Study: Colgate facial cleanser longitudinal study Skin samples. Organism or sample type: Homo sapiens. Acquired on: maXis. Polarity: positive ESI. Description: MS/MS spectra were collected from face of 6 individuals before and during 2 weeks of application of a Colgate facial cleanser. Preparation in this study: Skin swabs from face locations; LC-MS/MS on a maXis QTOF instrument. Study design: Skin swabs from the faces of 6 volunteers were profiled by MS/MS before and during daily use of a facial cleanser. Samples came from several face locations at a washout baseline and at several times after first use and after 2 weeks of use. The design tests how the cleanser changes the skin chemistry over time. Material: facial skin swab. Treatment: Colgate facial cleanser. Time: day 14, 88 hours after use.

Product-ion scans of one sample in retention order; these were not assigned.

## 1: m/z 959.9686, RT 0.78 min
mz 959.9705 intens 100
mz 958.0005 intens 43
mz 360.9163 intens 20
mz 413.2632 intens 17
mz 148.0606 intens 16
mz 826.9711 intens 16
mz 609.9261 intens 15
mz 292.0794 intens 15
mz 583.0694 intens 14
mz 321.9389 intens 14
mz 807.0723 intens 14
mz 287.1247 intens 14
mz 355.9184 intens 14
mz 374.8095 intens 14
mz 271.9133 intens 13
mz 467.9240 intens 13
mz 658.1944 intens 12
mz 221.0777 intens 12
mz 717.8489 intens 11
mz 484.1531 intens 11
mz 957.9178 intens 11
mz 489.9257 intens 11

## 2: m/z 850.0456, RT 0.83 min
mz 807.9993 intens 100
mz 850.0466 intens 37
mz 675.9753 intens 18
mz 319.9383 intens 7
mz 339.9381 intens 6
mz 809.0087 intens 6
mz 563.9882 intens 4
mz 411.9398 intens 4
mz 766.9570 intens 4
mz 485.9659 intens 4
mz 543.9617 intens 4
mz 236.9609 intens 4
mz 523.9518 intens 4
mz 320.9140 intens 4
mz 765.9471 intens 4
mz 195.9599 intens 4
mz 255.1235 intens 4
mz 321.9259 intens 3
mz 248.9289 intens 3
mz 330.8619 intens 3
mz 318.9242 intens 3
mz 349.9223 intens 3

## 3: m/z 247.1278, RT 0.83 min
mz 247.1316 intens 100
mz 201.1215 intens 45
mz 183.1166 intens 40
mz 229.1199 intens 34
mz 132.1050 intens 30
mz 230.1340 intens 19
mz 156.1062 intens 18
mz 169.0895 intens 16
mz 187.0629 intens 14
mz 143.1192 intens 13
mz 231.0181 intens 12
mz 229.2088 intens 12
mz 166.9918 intens 12
mz 189.0869 intens 11
mz 115.0706 intens 6

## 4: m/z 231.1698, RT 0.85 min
mz 231.1736 intens 100
mz 213.1493 intens 16
mz 86.0954 intens 15
mz 149.0560 intens 14
mz 185.1235 intens 12
mz 149.0984 intens 11

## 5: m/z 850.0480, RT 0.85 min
mz 808.0038 intens 100
mz 850.0485 intens 45
mz 675.9790 intens 23
mz 808.9947 intens 22
mz 583.9760 intens 11
mz 319.9333 intens 8
mz 359.9456 intens 8
mz 484.0045 intens 7
mz 543.9443 intens 6
mz 441.9934 intens 6
mz 232.9680 intens 5
mz 227.9298 intens 5
mz 357.9639 intens 5
mz 360.9445 intens 5
mz 553.1599 intens 5
mz 655.9755 intens 4
mz 269.9390 intens 4
mz 342.2455 intens 4
mz 678.9562 intens 4
mz 452.9483 intens 4
mz 563.9607 intens 4
mz 431.9445 intens 4

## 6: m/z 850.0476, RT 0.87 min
mz 808.0016 intens 100
mz 850.0435 intens 34
mz 808.9973 intens 20
mz 319.9396 intens 15
mz 675.9825 intens 13
mz 563.9646 intens 13
mz 227.9292 intens 9
mz 543.9587 intens 7
mz 297.9347 intens 7
mz 246.9168 intens 6
mz 299.9283 intens 6
mz 451.9521 intens 5
mz 576.7766 intens 5
mz 655.9767 intens 5
mz 696.0065 intens 5
mz 339.9386 intens 5
mz 431.9417 intens 5
mz 656.9955 intens 4
mz 231.1778 intens 4
mz 241.1517 intens 4
mz 459.9969 intens 4
mz 229.9537 intens 4

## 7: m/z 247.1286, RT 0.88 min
mz 247.1318 intens 100
mz 115.0515 intens 26
mz 187.1093 intens 26
mz 142.0873 intens 21
mz 166.0844 intens 20
mz 229.1228 intens 17
mz 135.0963 intens 16
mz 229.2113 intens 16
mz 183.1097 intens 15
mz 86.0939 intens 14
mz 140.0629 intens 14
mz 151.1126 intens 13
mz 190.1218 intens 12
mz 201.1212 intens 11
mz 141.1016 intens 9
mz 169.0739 intens 8
mz 204.2385 intens 7
mz 202.1118 intens 6
mz 213.0851 intens 5

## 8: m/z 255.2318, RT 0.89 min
mz 237.2222 intens 100
mz 219.2085 intens 52
mz 157.1215 intens 34
mz 181.1518 intens 34
mz 125.0972 intens 31
mz 212.0066 intens 30
mz 130.0266 intens 27
mz 154.1269 intens 26
mz 239.1520 intens 26
mz 237.0722 intens 23
mz 135.1153 intens 22
mz 229.0440 intens 20
mz 216.2052 intens 19
mz 127.1074 intens 19
mz 214.1894 intens 19
mz 225.0759 intens 17
mz 127.1539 intens 17
mz 137.0775 intens 17
mz 238.1437 intens 17
mz 237.1130 intens 16
mz 238.1949 intens 16
mz 115.0746 intens 15

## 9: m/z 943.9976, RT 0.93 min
mz 943.9893 intens 100
mz 558.0256 intens 14
mz 439.4203 intens 9
mz 269.0963 intens 7
mz 401.8822 intens 7
mz 258.1245 intens 7
mz 795.0301 intens 6
mz 643.2919 intens 5
mz 459.1813 intens 4
mz 777.8324 intens 3
mz 933.9760 intens 3

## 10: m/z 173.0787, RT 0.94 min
mz 173.0790 intens 100
mz 150.0167 intens 36
mz 167.9677 intens 22
mz 155.0755 intens 19
mz 114.0948 intens 14
mz 133.9845 intens 6
mz 162.0141 intens 5

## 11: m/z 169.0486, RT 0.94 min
mz 169.0462 intens 100
mz 151.0990 intens 27
mz 126.0328 intens 27
mz 152.1015 intens 19
mz 133.1008 intens 3

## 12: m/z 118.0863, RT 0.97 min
mz 118.0895 intens 100
mz 117.0690 intens 15

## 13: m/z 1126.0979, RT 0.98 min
mz 205.0967 intens 100
mz 188.0708 intens 36
mz 922.0162 intens 26
mz 206.0981 intens 12
mz 923.0120 intens 6
mz 719.9492 intens 3
mz 433.9502 intens 3
mz 189.0731 intens 3
mz 147.0583 intens 3
mz 144.0754 intens 3
mz 677.9556 intens 3
mz 548.5563 intens 2
mz 203.0613 intens 2
mz 227.0772 intens 2
mz 201.1120 intens 2
mz 375.1691 intens 2
mz 486.1177 intens 2
mz 206.9899 intens 2
mz 493.1965 intens 2
mz 923.9915 intens 2
mz 944.0253 intens 2
mz 170.0631 intens 1

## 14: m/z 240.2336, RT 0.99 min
mz 240.2347 intens 100
mz 205.1902 intens 28
mz 163.0819 intens 25
mz 89.0588 intens 21
mz 195.1229 intens 18
mz 95.0782 intens 17
mz 223.1209 intens 13
mz 223.2146 intens 13
mz 133.0855 intens 10

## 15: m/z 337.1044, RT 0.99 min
mz 337.1071 intens 100
mz 205.0957 intens 27
mz 320.2808 intens 25
mz 227.0634 intens 23
mz 151.0969 intens 22
mz 175.0729 intens 22
mz 335.2036 intens 21
mz 315.1626 intens 17
mz 319.2929 intens 16
mz 311.2025 intens 16
mz 244.0167 intens 13
mz 276.0993 intens 13
mz 299.1422 intens 12
mz 290.0788 intens 11
mz 209.0961 intens 10

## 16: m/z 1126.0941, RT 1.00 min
mz 205.0970 intens 100
mz 188.0700 intens 42
mz 922.0089 intens 21
mz 206.0989 intens 13
mz 170.0626 intens 5
mz 923.0080 intens 4
mz 189.0794 intens 3
mz 147.0583 intens 3
mz 677.9877 intens 3
mz 807.9128 intens 3
mz 227.0736 intens 2
mz 221.0735 intens 2
mz 299.9296 intens 2
mz 599.0643 intens 2
mz 565.9548 intens 2
mz 768.8705 intens 2
mz 207.0403 intens 2
mz 588.9238 intens 2
mz 314.1979 intens 2
mz 607.0276 intens 2
mz 207.1011 intens 2
mz 576.0042 intens 2

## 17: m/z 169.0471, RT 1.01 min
mz 169.0482 intens 100
mz 151.0916 intens 18
mz 151.0389 intens 17
mz 163.0102 intens 11
mz 155.9745 intens 11
mz 154.0591 intens 7
mz 97.8698 intens 3

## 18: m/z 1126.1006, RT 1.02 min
mz 205.0975 intens 100
mz 188.0707 intens 44
mz 922.0173 intens 29
mz 206.0993 intens 22
mz 189.0751 intens 9
mz 923.0245 intens 5
mz 321.9329 intens 5
mz 159.0881 intens 4
mz 203.1394 intens 3
mz 275.1077 intens 3
mz 789.9904 intens 2
mz 680.0114 intens 2
mz 433.9518 intens 2
mz 677.9828 intens 2
mz 249.0612 intens 2
mz 211.1321 intens 2
mz 188.0386 intens 2
mz 390.9962 intens 2
mz 451.9533 intens 2
mz 351.9529 intens 2
mz 203.0556 intens 2
mz 250.0607 intens 2

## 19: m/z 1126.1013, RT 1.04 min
mz 205.0964 intens 100
mz 188.0720 intens 59
mz 922.0175 intens 27
mz 206.1098 intens 7
mz 923.0334 intens 7
mz 159.0898 intens 5
mz 565.9803 intens 5
mz 677.9819 intens 4
mz 189.0735 intens 4
mz 943.9843 intens 4
mz 753.9412 intens 4
mz 789.9986 intens 4
mz 144.0820 intens 3
mz 923.9914 intens 3
mz 872.0305 intens 3
mz 277.0687 intens 3
mz 250.9053 intens 3
mz 201.1192 intens 2
mz 241.0405 intens 2
mz 481.0056 intens 2
mz 304.0869 intens 2
mz 877.0287 intens 2

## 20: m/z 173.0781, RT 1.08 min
mz 173.0768 intens 100
mz 132.9575 intens 36
mz 95.0847 intens 24
mz 117.0264 intens 17

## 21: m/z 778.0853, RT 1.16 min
mz 693.9880 intens 100
mz 736.0263 intens 20
mz 265.1480 intens 14
mz 337.9507 intens 12
mz 129.0533 intens 11
mz 388.1432 intens 11
mz 694.5969 intens 11
mz 449.9561 intens 11
mz 325.8856 intens 10
mz 476.0108 intens 10
mz 417.0416 intens 10
mz 694.9847 intens 10
mz 575.3992 intens 9
mz 577.1832 intens 9
mz 295.9337 intens 9
mz 389.0348 intens 9
mz 410.9502 intens 8
mz 550.0751 intens 8
mz 577.4041 intens 8
mz 561.9672 intens 7
mz 244.9231 intens 6
mz 355.9910 intens 6

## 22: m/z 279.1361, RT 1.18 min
mz 149.0265 intens 100
mz 175.1355 intens 30
mz 263.2086 intens 30
mz 109.0983 intens 26
mz 167.0266 intens 26
mz 245.1011 intens 24
mz 263.1096 intens 22
mz 205.0810 intens 22
mz 193.1048 intens 20
mz 143.0762 intens 19
mz 181.0811 intens 19
mz 263.2459 intens 18
mz 237.1913 intens 15
mz 222.1015 intens 14
mz 277.1760 intens 12
mz 173.0358 intens 12
mz 218.1111 intens 11
mz 181.1258 intens 4

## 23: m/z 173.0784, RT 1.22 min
mz 173.0792 intens 100
mz 160.0885 intens 23
mz 155.1074 intens 20
mz 166.0672 intens 14
mz 143.9937 intens 13
mz 150.0174 intens 12
mz 89.0540 intens 5

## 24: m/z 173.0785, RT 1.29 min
mz 173.0802 intens 100
mz 114.0859 intens 14
mz 157.1202 intens 11
mz 112.0855 intens 8

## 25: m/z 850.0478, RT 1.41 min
mz 807.9985 intens 100
mz 809.0045 intens 29
mz 850.0586 intens 24
mz 675.9771 intens 13
mz 228.9100 intens 6
mz 523.9479 intens 5
mz 592.0358 intens 5
mz 248.9109 intens 5
mz 809.9857 intens 5
mz 185.9499 intens 5
mz 339.9401 intens 4
mz 227.0738 intens 4
mz 460.9990 intens 4
mz 449.1187 intens 4
mz 391.9395 intens 4
mz 410.0051 intens 4
mz 317.9342 intens 4
mz 676.9875 intens 4
mz 543.9692 intens 4
mz 635.9618 intens 4
mz 480.0229 intens 4
mz 359.4241 intens 3

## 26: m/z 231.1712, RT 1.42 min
mz 84.0432 intens 100
mz 132.1015 intens 76
mz 213.1610 intens 57
mz 185.1656 intens 49
mz 229.2187 intens 44

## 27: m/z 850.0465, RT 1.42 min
mz 808.0022 intens 100
mz 850.0411 intens 28
mz 808.9945 intens 18
mz 810.0205 intens 15
mz 655.9725 intens 10
mz 563.9776 intens 9
mz 245.9366 intens 7
mz 675.9800 intens 7
mz 543.9561 intens 7
mz 317.9328 intens 7
mz 523.9655 intens 5
mz 432.9283 intens 5
mz 324.9240 intens 5
mz 407.0639 intens 4
mz 426.2314 intens 4
mz 848.1045 intens 4
mz 676.9716 intens 4
mz 460.9897 intens 4
mz 678.9839 intens 4
mz 325.9430 intens 4
mz 500.9975 intens 4
mz 451.0315 intens 3

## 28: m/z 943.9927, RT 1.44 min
mz 943.9943 intens 100
mz 407.9599 intens 8
mz 694.8939 intens 7
mz 418.1307 intens 7
mz 607.1281 intens 7
mz 325.1577 intens 7
mz 301.0119 intens 6
mz 545.9747 intens 6
mz 637.1308 intens 6
mz 473.0407 intens 5
mz 624.8356 intens 5
mz 575.1300 intens 5
mz 765.8211 intens 5
mz 940.9486 intens 4
mz 671.4509 intens 3
mz 826.1401 intens 3
mz 672.6844 intens 3
mz 553.0676 intens 2

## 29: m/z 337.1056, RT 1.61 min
mz 337.1071 intens 100
mz 127.0894 intens 19
mz 160.0320 intens 17
mz 151.0672 intens 16
mz 181.0771 intens 15
mz 335.1715 intens 13
mz 313.1432 intens 12
mz 151.0905 intens 12
mz 333.1284 intens 9
mz 237.1297 intens 8
mz 259.2043 intens 8
mz 320.1235 intens 8
mz 209.1558 intens 4

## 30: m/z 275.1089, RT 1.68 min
mz 275.1090 intens 100
mz 126.0587 intens 24
mz 242.1387 intens 20
mz 257.1561 intens 20
mz 205.0995 intens 18
mz 273.2213 intens 17
mz 171.1110 intens 16
mz 170.0600 intens 15
mz 257.2066 intens 15
mz 116.0758 intens 14
mz 259.2270 intens 13
mz 257.2645 intens 13

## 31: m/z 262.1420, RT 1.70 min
mz 132.1031 intens 100
mz 245.0942 intens 46
mz 198.1100 intens 29
mz 159.0996 intens 26
mz 246.2064 intens 23
mz 107.0705 intens 21
mz 130.0518 intens 20
mz 183.0922 intens 18
mz 244.1186 intens 17
mz 240.9846 intens 15
mz 199.1170 intens 14
mz 245.9843 intens 14
mz 256.9388 intens 13
mz 177.1235 intens 13
mz 184.0806 intens 12
mz 209.1191 intens 12
mz 227.1209 intens 11
mz 143.1033 intens 11
mz 126.0901 intens 9
mz 233.1304 intens 5
mz 257.0527 intens 4

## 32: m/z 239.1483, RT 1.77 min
mz 239.1506 intens 100
mz 195.1270 intens 48
mz 97.1059 intens 35
mz 133.0856 intens 30
mz 135.0598 intens 22
mz 180.1214 intens 21
mz 193.1323 intens 19
mz 163.0750 intens 17
mz 163.1458 intens 9

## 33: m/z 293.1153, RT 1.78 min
mz 166.0866 intens 100
mz 247.1063 intens 94
mz 293.1166 intens 54
mz 182.0882 intens 52
mz 175.0802 intens 34
mz 108.0533 intens 32
mz 123.0439 intens 31
mz 186.0916 intens 28
mz 275.2720 intens 27
mz 139.0334 intens 27
mz 179.1427 intens 23
mz 209.1174 intens 22
mz 288.1657 intens 21
mz 251.9616 intens 20
mz 275.2099 intens 20
mz 156.0730 intens 17
mz 205.0902 intens 16
mz 257.1329 intens 14
mz 249.1497 intens 9

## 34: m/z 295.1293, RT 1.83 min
mz 166.0850 intens 100
mz 120.0824 intens 43
mz 278.0964 intens 26
mz 257.1485 intens 25
mz 258.1980 intens 25
mz 247.1043 intens 24
mz 103.0557 intens 21
mz 181.0901 intens 21
mz 136.0785 intens 18
mz 121.0683 intens 18
mz 249.1198 intens 17
mz 293.0981 intens 17
mz 167.0851 intens 16
mz 229.1900 intens 15
mz 293.2456 intens 14
mz 135.1205 intens 13
mz 221.0789 intens 13
mz 186.0938 intens 11
mz 276.1173 intens 8
mz 150.0873 intens 6
mz 293.3492 intens 5
mz 279.1583 intens 5

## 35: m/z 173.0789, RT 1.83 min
mz 173.0781 intens 100
mz 109.1086 intens 16
mz 137.0916 intens 14
mz 155.9692 intens 5

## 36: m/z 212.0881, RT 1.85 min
mz 212.0915 intens 100
mz 150.0585 intens 14
mz 193.1584 intens 14
mz 105.0306 intens 13
mz 95.0855 intens 12
mz 154.9035 intens 10
mz 177.0927 intens 8
mz 194.0705 intens 5

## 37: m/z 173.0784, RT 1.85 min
mz 173.0763 intens 100
mz 128.0766 intens 13
mz 125.9927 intens 12
mz 150.0114 intens 11
mz 171.0946 intens 11
mz 156.1363 intens 3

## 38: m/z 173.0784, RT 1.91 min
mz 173.0779 intens 100
mz 150.0098 intens 39
mz 84.9622 intens 31
mz 151.9372 intens 22

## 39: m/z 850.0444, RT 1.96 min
mz 808.0037 intens 100
mz 850.0481 intens 30
mz 809.0065 intens 27
mz 675.9756 intens 17
mz 319.9314 intens 8
mz 320.9157 intens 7
mz 258.9647 intens 7
mz 299.9377 intens 6
mz 655.9899 intens 6
mz 411.9453 intens 6
mz 249.8990 intens 5
mz 359.9363 intens 5
mz 236.9645 intens 5
mz 334.2059 intens 5
mz 259.9973 intens 4
mz 301.0045 intens 4
mz 359.9659 intens 4
mz 636.0026 intens 4
mz 656.9944 intens 4
mz 230.9223 intens 4
mz 451.9522 intens 4
mz 496.1522 intens 4

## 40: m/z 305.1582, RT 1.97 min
mz 305.1601 intens 100
mz 230.1069 intens 12
mz 204.1285 intens 9
mz 249.1469 intens 9
mz 245.1734 intens 9
mz 228.0257 intens 9
mz 303.0348 intens 9
mz 210.0632 intens 8
mz 303.1978 intens 6
mz 99.0102 intens 6
mz 265.1272 intens 6
mz 303.1418 intens 4

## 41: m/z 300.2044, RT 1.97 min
mz 283.1784 intens 100
mz 133.0842 intens 33
mz 212.0162 intens 21
mz 257.2336 intens 19
mz 240.2421 intens 18
mz 246.0600 intens 16
mz 239.0865 intens 15
mz 265.2332 intens 14
mz 95.0477 intens 13
mz 239.1484 intens 12
mz 267.1768 intens 12
mz 281.0436 intens 11
mz 143.1171 intens 11
mz 265.1509 intens 11
mz 240.1181 intens 10
mz 243.2270 intens 10
mz 284.1833 intens 10
mz 187.1135 intens 9
mz 264.2374 intens 9
mz 209.1846 intens 8
mz 257.2599 intens 5

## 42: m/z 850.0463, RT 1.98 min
mz 807.9961 intens 100
mz 850.0480 intens 65
mz 809.0075 intens 33
mz 675.9797 intens 32
mz 227.9261 intens 12
mz 543.9601 intens 11
mz 236.9559 intens 10
mz 299.9242 intens 9
mz 810.0056 intens 9
mz 329.9732 intens 7
mz 391.9742 intens 7
mz 383.1373 intens 7
mz 481.0032 intens 7
mz 357.9449 intens 6
mz 236.9822 intens 6
mz 540.3838 intens 6
mz 179.0336 intens 6
mz 552.0819 intens 6
mz 282.1458 intens 6
mz 495.9402 intens 6
mz 357.9012 intens 6
mz 523.9535 intens 6

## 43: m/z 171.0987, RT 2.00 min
mz 171.1004 intens 100
mz 113.0989 intens 14
mz 110.0293 intens 7
mz 124.1374 intens 2

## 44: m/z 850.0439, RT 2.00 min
mz 808.0006 intens 100
mz 850.0500 intens 36
mz 809.0175 intens 16
mz 675.9664 intens 9
mz 236.9579 intens 9
mz 250.9178 intens 7
mz 227.9287 intens 6
mz 765.9612 intens 5
mz 523.9747 intens 5
mz 299.9224 intens 5
mz 655.9642 intens 5
mz 695.9659 intens 5
mz 175.9885 intens 5
mz 319.9318 intens 4
mz 368.1151 intens 4
mz 544.9647 intens 4
mz 583.9766 intens 4
mz 297.9276 intens 4
mz 555.5068 intens 4
mz 789.1616 intens 4
mz 443.1239 intens 4
mz 452.9294 intens 4

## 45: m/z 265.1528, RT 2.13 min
mz 265.1567 intens 100
mz 166.0880 intens 25
mz 191.0921 intens 21
mz 126.0520 intens 20
mz 178.0593 intens 17
mz 172.0399 intens 16
mz 116.0686 intens 15
mz 240.9916 intens 14
mz 228.0787 intens 13
mz 230.0585 intens 13
mz 183.1434 intens 13
mz 219.1455 intens 13
mz 222.1992 intens 13
mz 165.1616 intens 12
mz 249.1702 intens 11
mz 172.0842 intens 9
mz 229.1059 intens 9

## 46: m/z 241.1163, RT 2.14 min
mz 181.0824 intens 100
mz 241.1151 intens 42
mz 165.0958 intens 20
mz 128.1107 intens 17
mz 197.1396 intens 16
mz 207.1315 intens 15
mz 225.1253 intens 15
mz 223.2001 intens 13
mz 133.0821 intens 12
mz 184.1793 intens 10
mz 165.1251 intens 7

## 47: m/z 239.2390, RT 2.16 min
mz 181.0858 intens 100
mz 211.0132 intens 52
mz 133.0984 intens 47
mz 192.1019 intens 47
mz 221.1837 intens 47
mz 85.1014 intens 42
mz 196.0983 intens 42
mz 179.1762 intens 41
mz 128.0406 intens 39
mz 221.1284 intens 35
mz 108.9639 intens 26
mz 220.1690 intens 20
mz 237.1659 intens 18
mz 163.1662 intens 8
mz 185.0500 intens 8

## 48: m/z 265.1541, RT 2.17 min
mz 265.1565 intens 100
mz 116.0720 intens 8
mz 166.0863 intens 7
mz 205.0820 intens 7
mz 249.1534 intens 6
mz 137.0983 intens 6
mz 249.2082 intens 6
mz 121.0853 intens 6
mz 263.2348 intens 5
mz 257.1787 intens 5
mz 171.0177 intens 5
mz 248.1396 intens 5
mz 238.1343 intens 5
mz 263.1270 intens 5
mz 207.1004 intens 5
mz 170.0816 intens 4
mz 259.1256 intens 4
mz 155.1033 intens 4
mz 129.1012 intens 4
mz 157.1041 intens 4
mz 110.0659 intens 4
mz 120.0794 intens 4

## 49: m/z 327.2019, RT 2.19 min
mz 133.0864 intens 100
mz 120.0808 intens 66
mz 193.1280 intens 54
mz 285.2772 intens 52
mz 171.1221 intens 50
mz 211.1424 intens 48
mz 301.1687 intens 41
mz 221.1381 intens 39
mz 239.0640 intens 38
mz 303.2768 intens 36
mz 309.2859 intens 36
mz 265.1674 intens 34
mz 311.1181 intens 34
mz 267.2603 intens 33
mz 303.0017 intens 32
mz 265.1225 intens 31
mz 263.2475 intens 30
mz 128.9960 intens 30
mz 229.0659 intens 30
mz 189.1592 intens 29
mz 225.2227 intens 29
mz 251.1307 intens 29

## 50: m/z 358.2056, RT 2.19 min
mz 341.1807 intens 100
mz 358.2014 intens 56
mz 163.0750 intens 45
mz 323.1655 intens 26
mz 283.1594 intens 25
mz 197.0860 intens 23
mz 251.1382 intens 23
mz 104.0435 intens 21
mz 253.1264 intens 20
mz 240.0627 intens 19
mz 240.1273 intens 19
mz 208.0984 intens 17
mz 133.1031 intens 17
mz 191.0886 intens 17
mz 335.2316 intens 17
mz 341.3049 intens 16
mz 342.2109 intens 15
mz 215.0967 intens 15
mz 316.0620 intens 13
mz 239.1096 intens 12
mz 341.2324 intens 12
mz 241.1720 intens 12

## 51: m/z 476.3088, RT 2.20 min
mz 459.2770 intens 100
mz 476.3147 intens 66
mz 460.2846 intens 39
mz 473.7631 intens 22
mz 227.0888 intens 20
mz 133.0869 intens 17
mz 396.1649 intens 16
mz 473.2911 intens 16
mz 233.0931 intens 16
mz 251.0898 intens 15
mz 174.0784 intens 13
mz 235.0999 intens 13
mz 229.1162 intens 13
mz 123.0461 intens 11
mz 474.2554 intens 11
mz 201.1281 intens 11
mz 270.1358 intens 11
mz 474.1994 intens 11
mz 262.1073 intens 10
mz 393.2307 intens 10
mz 301.1849 intens 10
mz 177.1177 intens 10

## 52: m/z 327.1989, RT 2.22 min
mz 327.2032 intens 100
mz 89.0625 intens 42
mz 267.1521 intens 35
mz 283.1729 intens 31
mz 177.1087 intens 27
mz 265.1661 intens 24
mz 317.1182 intens 22
mz 282.1487 intens 22
mz 120.0821 intens 21
mz 178.1152 intens 21
mz 196.1234 intens 21
mz 131.0699 intens 19
mz 109.0869 intens 19
mz 144.1022 intens 19
mz 311.1565 intens 19
mz 225.1248 intens 18
mz 291.2201 intens 17
mz 169.0509 intens 17
mz 151.0923 intens 16
mz 239.0266 intens 15
mz 311.2289 intens 14
mz 239.1396 intens 14

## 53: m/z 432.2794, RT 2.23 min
mz 415.2506 intens 100
mz 432.2738 intens 77
mz 227.0328 intens 26
mz 133.0904 intens 25
mz 415.2058 intens 24
mz 416.2517 intens 23
mz 310.1842 intens 23
mz 177.1061 intens 21
mz 89.0625 intens 19
mz 302.1279 intens 18
mz 198.1539 intens 15
mz 252.1247 intens 14
mz 318.1151 intens 14
mz 227.0981 intens 13
mz 288.1167 intens 12
mz 248.1184 intens 12
mz 135.0074 intens 12
mz 389.1526 intens 12
mz 417.1921 intens 12
mz 371.1694 intens 11
mz 263.1345 intens 11
mz 372.0584 intens 11

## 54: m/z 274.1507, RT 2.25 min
mz 202.0862 intens 100
mz 159.0938 intens 82
mz 184.0729 intens 52
mz 156.0856 intens 35
mz 232.1575 intens 32
mz 97.1025 intens 31
mz 256.1295 intens 30
mz 162.0739 intens 27
mz 175.1120 intens 26
mz 86.0929 intens 24
mz 107.0708 intens 24
mz 167.0702 intens 22
mz 240.1304 intens 21
mz 168.0837 intens 20
mz 185.0770 intens 20
mz 185.1038 intens 19
mz 270.1754 intens 16
mz 231.1130 intens 13
mz 164.9244 intens 12
mz 258.1250 intens 9
mz 152.1051 intens 7
mz 179.0723 intens 5

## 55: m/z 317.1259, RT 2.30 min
mz 149.0558 intens 100
mz 187.1050 intens 45
mz 227.1061 intens 41
mz 141.0624 intens 34
mz 317.1271 intens 34
mz 197.0844 intens 34
mz 271.1880 intens 33
mz 232.0841 intens 33
mz 172.0089 intens 32
mz 167.0721 intens 30
mz 209.1500 intens 29
mz 219.1023 intens 29
mz 225.0750 intens 27
mz 281.1080 intens 27
mz 279.1372 intens 26
mz 243.1288 intens 25
mz 282.0855 intens 25
mz 225.1101 intens 24
mz 288.0772 intens 24
mz 219.1308 intens 23
mz 299.1613 intens 23
mz 275.2223 intens 22

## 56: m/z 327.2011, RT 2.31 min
mz 327.2029 intens 100
mz 133.0856 intens 20
mz 89.0616 intens 9
mz 177.1107 intens 9
mz 283.1736 intens 5
mz 221.1330 intens 3
mz 86.0975 intens 3
mz 134.0925 intens 3
mz 178.1096 intens 3
mz 325.1306 intens 2
mz 325.1597 intens 2
mz 268.2656 intens 2
mz 131.0730 intens 2
mz 211.1089 intens 2
mz 283.1994 intens 2
mz 195.1204 intens 2
mz 310.2017 intens 2
mz 239.1585 intens 2
mz 284.1843 intens 2
mz 250.1440 intens 1
mz 251.0734 intens 1
mz 209.0737 intens 1

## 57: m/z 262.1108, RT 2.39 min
mz 101.0620 intens 100
mz 243.1226 intens 77
mz 155.1740 intens 71
mz 159.0856 intens 71
mz 245.1089 intens 66
mz 170.1215 intens 62
mz 225.1525 intens 54
mz 146.0211 intens 52
mz 177.0095 intens 50
mz 221.0642 intens 39
mz 237.0631 intens 36
mz 243.2538 intens 14

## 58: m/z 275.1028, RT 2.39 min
mz 159.0905 intens 100
mz 202.0832 intens 93
mz 184.0737 intens 83
mz 275.1026 intens 70
mz 241.1495 intens 20
mz 198.0551 intens 19
mz 156.0737 intens 18
mz 230.1027 intens 18
mz 185.1090 intens 16
mz 197.2242 intens 16
mz 159.1215 intens 15
mz 231.1074 intens 15
mz 230.1263 intens 14
mz 187.1275 intens 13
mz 160.0857 intens 13
mz 189.0303 intens 12
mz 214.1429 intens 12
mz 259.2290 intens 11
mz 209.0016 intens 11
mz 273.1725 intens 11
mz 155.0741 intens 10
mz 197.1355 intens 6

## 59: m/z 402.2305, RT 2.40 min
mz 385.2050 intens 100
mz 402.2321 intens 27
mz 235.1138 intens 19
mz 103.0366 intens 15
mz 133.0806 intens 12
mz 140.0696 intens 12
mz 131.0657 intens 10
mz 382.2337 intens 10
mz 183.1171 intens 10
mz 110.0731 intens 10
mz 315.0851 intens 9
mz 327.2041 intens 9
mz 295.1511 intens 9
mz 217.1492 intens 8
mz 245.1833 intens 8
mz 175.1047 intens 8
mz 289.2076 intens 8
mz 221.1369 intens 7
mz 382.1953 intens 7
mz 198.1205 intens 7
mz 272.1697 intens 7
mz 371.2267 intens 7

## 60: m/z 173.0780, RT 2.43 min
mz 173.0798 intens 100
mz 128.1041 intens 24
mz 93.0741 intens 19
mz 149.9679 intens 3
